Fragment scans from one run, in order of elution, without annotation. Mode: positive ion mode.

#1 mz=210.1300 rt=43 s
55.0547 22
105.0699 29
107.0859 45
121.1013 25
147.1170 18
151.1123 19
186.9656 24
187.9172 34
205.9285 21
210.1297 100

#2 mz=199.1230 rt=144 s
53.0295 4
55.0774 4
93.0705 5
98.0129 4
128.9507 8
135.0360 4
139.1121 6
176.9804 14
199.1227 100

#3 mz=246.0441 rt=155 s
205.0174 23
223.0280 100
241.0387 53

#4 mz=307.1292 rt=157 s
178.0852 6
203.1176 5
229.0955 6
247.1073 17
265.1177 15
289.1180 18
302.9898 5
307.1270 100

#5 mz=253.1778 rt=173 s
81.9280 4
107.0854 5
132.1078 4
175.0762 5
194.0272 15
195.0992 5
236.0387 17
253.1775 100

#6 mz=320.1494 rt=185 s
107.0492 17
133.0647 40
145.0650 11
149.0189 69
191.0703 16
235.0560 21
239.1068 100
267.1020 12
268.1050 7
320.1519 7

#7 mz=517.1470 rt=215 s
107.0130 5
117.0875 5
140.0685 10
182.8608 5
325.3808 5
375.9734 5
473.1566 11
517.1470 100

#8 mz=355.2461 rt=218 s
66.9305 4
74.0605 5
88.9295 5
91.0760 5
123.0422 6
136.0618 7
137.0590 6
187.1312 5
198.9077 4
355.2456 100

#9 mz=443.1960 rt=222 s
120.9201 4
123.0429 5
158.8253 5
241.0744 21
259.0857 100
277.0959 72
443.1945 30

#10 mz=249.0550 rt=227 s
57.0702 4
67.9993 4
159.1168 5
231.1022 17
249.0548 100

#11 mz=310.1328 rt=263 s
123.0421 5
251.0954 11
269.1063 52
287.1168 97
288.1212 7
305.1275 100
305.1617 6

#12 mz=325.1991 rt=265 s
81.0702 8
93.0696 6
95.0855 8
109.1014 5
121.1013 7
161.1322 5
237.1103 5
303.0884 5
307.2421 12
325.1989 100

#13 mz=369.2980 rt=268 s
113.8764 6
123.0418 12
209.0793 8
241.0840 6
369.2989 100

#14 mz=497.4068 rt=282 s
62.0745 5
72.0811 10
114.1032 10
123.0425 7
261.3244 5
410.3274 7
497.4072 100

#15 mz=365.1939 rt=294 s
76.0141 6
95.0860 7
365.1932 100

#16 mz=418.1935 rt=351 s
56.9652 12
170.9636 14
295.1944 18
299.1897 42
313.2054 20
317.2006 13
359.1553 10
377.1675 67
395.1777 100
396.1803 10

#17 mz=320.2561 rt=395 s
121.1343 6
138.0386 5
211.1654 5
320.2567 100

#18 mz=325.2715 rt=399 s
123.0418 22
165.0522 7
179.0686 9
193.0830 10
219.8099 7
237.1105 8
325.2708 100

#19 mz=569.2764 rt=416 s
54.8370 4
65.4006 5
270.6898 5
479.2447 18
569.2769 100

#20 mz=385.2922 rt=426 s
51.0068 3
123.0418 16
136.9634 3
193.0837 5
227.7686 4
311.1456 4
341.8457 3
385.2936 100

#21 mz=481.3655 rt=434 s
57.0704 3
71.0861 4
89.0598 11
123.0422 5
133.0863 5
151.9329 3
229.1660 3
237.1099 3
395.7144 3
481.3667 100

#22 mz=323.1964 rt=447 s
123.0417 7
177.0892 4
209.0784 6
235.1310 10
241.9255 3
263.1275 3
265.1054 15
300.0621 5
301.1456 7
323.1956 100

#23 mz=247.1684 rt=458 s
69.0702 4
124.0871 100
201.1637 21
247.1693 11

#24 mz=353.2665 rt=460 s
80.9479 12
90.0443 6
90.9765 6
123.0418 22
124.1295 6
170.0448 8
193.0826 9
209.0795 8
237.1097 10
353.2660 100

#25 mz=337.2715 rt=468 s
64.9779 16
70.9890 5
91.9873 4
123.0419 6
189.0064 5
337.2714 100

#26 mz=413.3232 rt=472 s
60.0484 5
95.0860 7
121.0631 6
123.0415 18
209.0787 7
223.0948 9
351.8059 7
359.0955 6
413.3237 100

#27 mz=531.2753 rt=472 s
64.9778 5
101.0478 4
119.0857 100
123.0418 13
133.0648 15
140.8174 5
221.1133 5
259.9080 6
282.1496 5
426.3951 5

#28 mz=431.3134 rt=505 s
90.9768 33
103.8858 3
123.0415 4
143.0266 2
158.9644 21
176.7941 2
209.0814 3
226.9515 19
431.3125 100

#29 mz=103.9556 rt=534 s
58.0657 9
62.9296 100

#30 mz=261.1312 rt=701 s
51.9911 5
217.9208 7
261.1316 100

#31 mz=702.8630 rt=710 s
90.9767 51
158.9642 66
226.9518 100
362.9265 12

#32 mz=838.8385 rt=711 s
65.0718 6
90.9718 6
90.9767 40
91.8647 7
158.9646 45
224.2411 7
226.9516 100
362.9261 14
446.4510 7
759.5172 8

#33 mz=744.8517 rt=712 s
64.9778 50
84.8944 7
122.0182 7
171.1694 8
200.9523 100
236.0945 8
336.9251 40
411.4412 7
454.7991 8
595.0734 8

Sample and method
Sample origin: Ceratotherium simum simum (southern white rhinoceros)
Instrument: Q Exactive
Extract: methanol-water (1:1)
Method: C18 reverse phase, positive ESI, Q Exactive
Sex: female
Health: healthy
Material: feces
Title: SD Zoo - Rhino fecal samples 2019
